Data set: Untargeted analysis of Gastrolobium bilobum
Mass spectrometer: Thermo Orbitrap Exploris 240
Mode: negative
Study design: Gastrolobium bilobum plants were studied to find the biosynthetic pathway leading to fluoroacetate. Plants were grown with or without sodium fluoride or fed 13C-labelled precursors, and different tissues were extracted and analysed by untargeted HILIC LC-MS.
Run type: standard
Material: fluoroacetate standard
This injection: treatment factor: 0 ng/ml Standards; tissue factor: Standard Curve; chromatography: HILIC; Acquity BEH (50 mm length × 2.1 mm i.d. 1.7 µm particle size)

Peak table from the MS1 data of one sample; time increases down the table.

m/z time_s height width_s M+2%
287.912 97 4.2e4 1 -
313.931 98 7.2e4 1 -
400.836 98 4.7e4 4 -
93.021 98 1.4e5 1 -
342.877 98 1.0e5 2 -
160.038 98 3.3e4 2 -
344.877 98 2.9e4 1 -
338.867 98 6.0e4 2 -
120.928 98 4.5e4 2 -
280.908 98 1.5e5 1 -
364.870 98 7.4e4 1 -
162.940 98 7.3e4 2 -
243.000 98 6.1e4 1 -
432.857 98 4.8e4 1 -
416.883 98 3.8e4 1 -
135.921 98 3.6e4 1 -
145.051 98 3.6e4 1 -
328.959 98 2.7e4 2 -
175.001 98 2.5e4 1 -
264.934 98 1.8e5 2 -
196.947 98 1.1e5 1 -
358.851 98 7.9e4 1 -
270.880 98 7.9e4 2 -
426.839 98 7.3e4 1 -
196.994 98 4.6e4 2 -
154.947 98 4.5e4 5 -
354.841 98 3.9e4 1 -
203.074 98 3.1e4 1 -
416.810 98 3.1e4 1 -
200.890 98 2.9e4 1 -
348.896 98 1.1e5 2 -
66.010 98 1.0e5 2 -
118.931 98 9.8e4 2 -
296.882 98 7.0e4 1 -
57.976 98 6.7e4 2 -
315.893 98 6.5e4 1 -
130.958 98 4.8e4 2 -
212.921 98 4.4e4 1 -
278.930 98 4.3e4 5 -
286.854 98 4.0e4 1 -
200.953 98 3.5e4 1 -
274.890 99 7.1e4 3 -
254.906 99 6.0e4 3 -
332.849 99 5.2e4 2 -
145.950 99 4.5e4 1 -
174.002 99 4.4e4 1 -
173.957 99 4.0e4 2 -
140.986 99 3.1e4 1 -
296.941 99 2.5e4 1 -
278.001 99 8.3e4 4 -
98.907 99 3.2e4 2 -
184.916 99 5.6e4 4 -
80.002 99 3.8e4 2 -
114.934 99 2.8e4 3 -
383.881 99 2.5e4 2 -
322.893 99 5.5e4 4 -
240.929 99 4.0e4 4 -
272.883 100 1.6e5 6 -
136.892 100 4.1e4 3 -
174.865 100 3.4e4 1 -
317.112 100 2.5e4 1 -
173.829 100 6.2e4 4 -
255.927 100 5.8e4 4 -
311.169 100 4.5e4 5 -
238.870 100 3.9e4 1 -
315.938 100 3.8e4 1 -
68.996 100 1.2e5 8 -
94.925 100 1.1e5 3 -
310.902 100 2.7e4 1 -
171.831 100 2.4e5 4 -
315.833 100 1.2e5 4 -
267.848 100 7.4e4 4 -
207.919 100 5.2e4 4 -
199.007 100 4.7e4 2 -
197.852 100 4.6e4 4 -
299.820 100 3.2e4 3 -
155.866 100 2.6e4 1 -
75.009 100 1.3e5 6 -
174.955 100 7.0e4 3 -
79.018 100 4.6e4 3 -
357.879 100 4.0e4 5 -
386.841 100 3.6e4 4 -
194.924 100 3.3e4 3 -
92.928 100 1.3e5 3 -
291.857 100 5.2e4 4 -
201.906 100 4.6e4 2 -
229.001 100 4.2e4 1 -
273.883 100 3.6e4 5 -
102.932 100 3.4e4 4 -
240.945 100 3.3e4 3 -
175.001 100 3.2e4 1 -
293.854 100 3.0e4 1 -
174.829 100 1.7e5 4 -
265.851 100 1.1e5 4 -
259.816 100 8.9e4 2 -
136.910 100 7.9e4 4 -
332.848 100 5.1e4 1 -
197.890 100 4.7e4 6 -
261.892 100 4.5e4 3 -
315.927 100 3.4e4 1 -
274.881 100 3.4e4 2 -
267.953 100 2.8e4 1 -
325.862 101 8.9e4 4 -
275.880 101 6.3e4 2 -
174.865 101 4.0e4 2 -
328.959 101 3.8e4 1 -
190.842 101 6.8e4 2 -
207.051 101 6.0e4 11 -
161.046 101 6.0e4 5 -
228.903 101 5.3e4 3 -
102.949 101 4.7e4 4 -
237.871 101 3.5e4 3 -
180.900 101 2.8e5 19 -
140.986 101 4.2e4 4 -
349.867 101 3.7e4 2 -
250.884 101 3.2e4 1 -
68.996 101 1.2e5 1 -
194.989 101 6.7e4 7 -
117.019 101 5.2e4 6 -
364.890 101 4.7e4 2 -
289.890 101 4.7e4 2 -
247.960 101 3.8e4 2 -
317.112 101 3.6e4 2 -
215.877 101 1.3e5 4 -
255.881 101 6.1e4 5 -
339.838 101 5.8e4 3 -
296.891 101 5.4e4 2 -
178.904 101 3.1e4 1 -
262.854 101 3.9e4 2 -
196.994 101 2.9e4 1 -
250.982 101 1.6e5 9 -
221.843 101 5.8e4 4 -
318.872 101 4.6e4 3 -
79.018 102 4.3e4 1 -
230.900 102 4.0e4 3 -
315.937 102 3.3e4 2 -
82.972 102 1.2e5 18 -
384.936 102 4.5e4 1 -
129.019 102 3.7e4 1 -
185.947 102 6.2e4 4 -
135.042 102 3.8e4 6 -
84.991 102 3.1e4 1 -
195.855 102 3.0e4 3 -
290.942 102 2.7e4 1 -
362.970 102 2.6e5 24 -
118.993 102 2.4e5 17 -
255.822 102 1.9e5 4 -
219.846 102 7.7e4 3 -
157.931 102 7.0e4 3 -
203.937 102 5.4e4 2 -
176.826 102 5.4e4 4 -
239.945 102 5.2e4 6 -
144.992 102 4.9e4 8 -
103.004 102 4.3e4 3 -
216.877 102 3.5e4 2 -
82.029 102 3.1e4 2 -
257.819 102 2.2e5 4 -
478.129 102 1.3e5 1 -
463.182 102 1.1e5 1 -
317.830 102 9.9e4 4 -
492.197 102 8.5e4 1 -
214.880 102 7.9e4 3 -
223.900 102 6.9e4 2 -
191.855 102 6.0e4 3 -
175.942 102 5.5e4 3 -
186.934 102 5.5e4 3 -
234.872 102 4.0e4 2 -
121.039 102 3.9e4 1 -
468.100 102 3.6e4 1 -
260.966 102 3.3e4 2 -
142.982 102 1.6e5 14 -
221.903 102 1.6e5 3 -
188.942 102 1.4e5 1 -
248.922 102 1.2e5 4 -
514.179 102 1.0e5 1 -
227.060 102 7.6e4 1 -
504.150 102 7.3e4 1 -
462.165 102 6.8e4 1 -
249.942 102 6.0e4 4 -
185.866 102 4.4e4 3 -
297.823 102 4.3e4 4 -
504.076 102 4.3e4 1 -
72.993 102 3.6e4 1 -
115.921 102 2.9e4 1 -
132.992 103 1.7e5 35 -
68.996 103 1.6e5 6 -
158.847 103 1.6e5 4 -
166.833 103 1.3e5 2 -
113.989 103 1.1e5 5 -
344.979 103 1.0e5 17 -
96.970 103 7.9e4 2 -
128.878 103 5.4e4 7 -
189.940 103 5.3e4 1 -
143.952 103 4.4e4 2 -
80.002 103 3.9e4 2 -
172.868 103 2.0e5 6 -
237.949 103 1.6e5 8 -
239.067 103 9.4e4 1 -
126.881 103 8.3e4 5 -
249.095 103 5.8e4 1 -
262.976 103 5.1e4 10 -
316.909 103 4.6e4 6 -
238.870 103 4.0e4 9 -
214.923 103 2.7e4 2 -
288.909 103 2.2e5 7 -
318.980 103 1.0e5 5 -
211.931 103 9.6e4 5 -
176.949 103 5.4e4 4 -
212.965 103 5.2e4 6 -
289.890 103 3.8e4 2 -
294.982 103 3.2e4 2 -
209.934 103 2.3e5 6 -
98.972 103 2.0e5 7 -
212.927 103 1.7e5 6 -
287.912 103 8.7e4 5 -
336.948 103 4.0e4 8 -
227.055 103 7.2e4 4 -
228.903 103 5.9e4 2 -
184.984 103 5.0e4 4 -
145.051 103 3.3e4 5 -
121.944 103 8.6e4 2 -
201.906 103 2.7e4 1 -
252.978 103 8.5e4 5 -
318.872 103 5.4e4 4 -
254.906 103 5.3e4 3 -
364.890 103 5.0e4 3 -
290.905 103 4.8e4 5 -
236.830 103 4.7e4 1 -
174.865 103 4.4e4 2 -
63.993 103 4.4e4 8 -
298.887 103 2.9e4 2 -
227.061 104 5.3e4 4 -
374.833 104 4.1e4 2 -
289.908 104 3.6e4 5 -
104.954 104 1.2e5 10 -
248.887 104 1.0e5 6 -
207.919 104 5.2e4 6 -
250.884 104 5.1e4 3 -
386.841 104 4.7e4 8 -
332.849 104 3.6e4 2 -
286.951 104 2.3e5 11 -
313.931 104 1.5e5 7 22
182.897 104 9.0e4 6 -
138.907 104 3.1e4 2 -
335.891 104 1.4e5 11 -
442.894 104 2.7e4 1 -
239.903 104 5.0e4 8 -
328.959 104 4.4e4 2 -
260.916 104 4.1e4 3 -
364.928 104 3.5e4 4 -
285.909 105 8.4e4 7 -
288.947 105 7.9e4 5 -
296.981 105 6.2e4 17 -
268.901 105 5.3e4 6 -
187.098 105 3.9e4 2 -
287.950 105 3.9e4 2 -
134.035 105 3.1e4 1 -
62.985 105 2.4e4 1 -
278.001 105 9.0e4 7 -
417.855 105 2.8e4 3 -
170.944 105 6.6e4 10 -
140.986 105 4.1e4 2 -
262.990 105 2.9e4 3 -
325.184 105 2.5e4 2 -
376.920 105 3.4e4 1 -
162.978 105 3.3e4 4 -
122.976 105 2.6e4 1 -
314.931 105 4.5e4 1 -
172.941 105 2.8e4 2 -
296.890 105 5.0e4 4 -
184.984 105 4.5e4 2 -
328.998 105 4.0e4 4 -
231.938 105 2.8e4 2 -
191.932 105 2.6e4 1 -
300.921 105 2.4e4 1 -
227.053 106 6.6e4 3 -
184.916 106 5.5e4 4 -
322.893 106 5.1e4 5 -
408.823 106 4.6e4 7 -
112.015 106 3.9e4 1 -
219.963 106 9.6e4 8 -
212.979 106 1.1e5 19 -
162.987 106 3.3e4 3 -
174.954 106 1.3e5 8 -
231.939 106 3.4e4 2 -
230.998 106 3.0e4 3 -
240.929 106 7.8e4 11 -
310.902 106 5.2e4 8 -
234.921 106 4.1e4 8 -
376.920 106 3.9e4 6 -
462.804 106 3.3e4 2 -
184.993 106 2.9e4 3 -
134.035 106 2.6e4 1 -
243.000 107 5.7e4 9 -
540.821 107 4.4e4 3 -
80.002 107 4.3e4 3 -
174.002 107 2.7e4 2 -
403.878 107 6.7e4 3 -
168.981 107 3.5e4 5 -
203.075 107 3.0e4 1 -
408.858 107 3.0e4 3 -
230.900 107 2.8e4 2 -
137.024 107 2.7e4 2 -
231.924 107 3.7e4 4 -
100.905 107 2.8e4 2 -
322.914 107 2.9e4 1 -
411.880 107 2.8e4 2 -
316.875 107 1.3e5 10 -
138.860 107 1.1e5 10 -
176.949 107 4.3e4 7 -
101.981 107 4.2e4 8 -
390.881 107 3.9e4 8 -
160.038 107 3.2e4 2 -
274.891 107 3.1e4 2 -
294.982 107 3.0e4 1 -
328.904 107 4.4e4 10 -
296.890 107 3.6e4 4 -
248.952 107 3.5e4 1 -
299.919 108 1.8e5 15 -
68.002 108 9.9e4 1 -
254.926 108 4.5e4 2 -
308.933 108 4.3e4 7 -
404.846 108 2.4e4 1 -
220.960 108 1.3e5 9 -
240.945 108 6.1e4 8 -
233.924 108 4.2e4 5 -
444.908 108 2.7e4 3 -
173.957 108 1.1e5 8 -
200.953 108 8.2e4 6 -
79.018 108 3.3e4 4 -
140.986 108 3.0e4 1 -
232.764 108 9.6e4 9 -
386.859 108 5.3e4 8 -
275.906 108 2.7e4 1 -
306.919 108 1.8e5 11 -
96.020 108 4.1e4 3 -
520.837 108 3.1e4 3 -
262.854 108 2.8e4 1 -
242.943 108 8.0e4 8 -
196.994 108 5.9e4 5 -
353.896 108 5.1e4 7 -
196.947 108 3.9e4 6 -
278.930 109 1.0e5 7 -
168.989 109 7.3e4 6 -
421.883 109 6.8e4 3 -
236.759 109 3.8e4 1 -
232.925 109 2.2e5 8 -
235.926 109 1.7e5 19 -
191.932 109 4.2e4 2 -
223.798 109 2.8e4 1 -
154.947 109 8.6e4 7 -
174.002 109 5.1e4 4 -
232.944 109 3.6e4 6 -
157.012 109 3.5e4 6 -
363.973 109 2.8e4 1 -
296.941 109 7.8e4 6 -
446.906 109 3.0e4 3 -
417.854 109 2.6e4 1 -
180.813 109 2.4e4 1 -
443.866 109 5.9e4 6 -
162.978 109 3.2e4 3 -
472.834 109 7.3e4 9 -
146.035 109 6.1e4 2 -
176.817 109 3.3e4 4 -
162.987 109 2.9e4 1 -
230.766 109 5.2e4 9 -
300.912 109 4.3e4 4 -
164.957 109 3.8e4 8 -
343.894 110 3.0e4 2 -
238.932 110 1.9e5 11 -
375.878 110 6.5e4 8 -
234.872 110 3.3e4 4 -
80.002 110 3.2e4 1 -
146.939 110 2.8e5 16 -
452.849 110 5.6e4 8 -
192.929 110 3.8e4 2 -
458.868 110 3.2e4 5 -
336.859 110 2.7e4 2 -
234.761 110 7.4e4 7 -
247.960 110 7.2e4 9 -
188.933 110 6.7e4 5 -
112.015 110 3.4e4 1 -
126.905 110 6.6e4 12 -
98.972 110 2.3e5 10 -
215.033 110 6.0e4 5 -
220.967 110 2.5e4 3 -
91.014 110 2.5e4 1 -
90.990 110 2.4e4 2 -
265.951 110 7.4e4 2 -
310.931 110 6.4e4 7 -
196.947 110 3.4e4 3 -
91.024 111 5.5e4 2 -
236.831 111 3.2e4 4 -
90.987 111 2.8e4 2 -
68.996 111 1.4e5 6 -
324.908 111 5.1e4 5 -
238.870 111 2.9e4 2 -
157.872 111 1.3e5 21 -
378.918 111 5.3e4 9 -
376.904 111 4.6e4 4 -
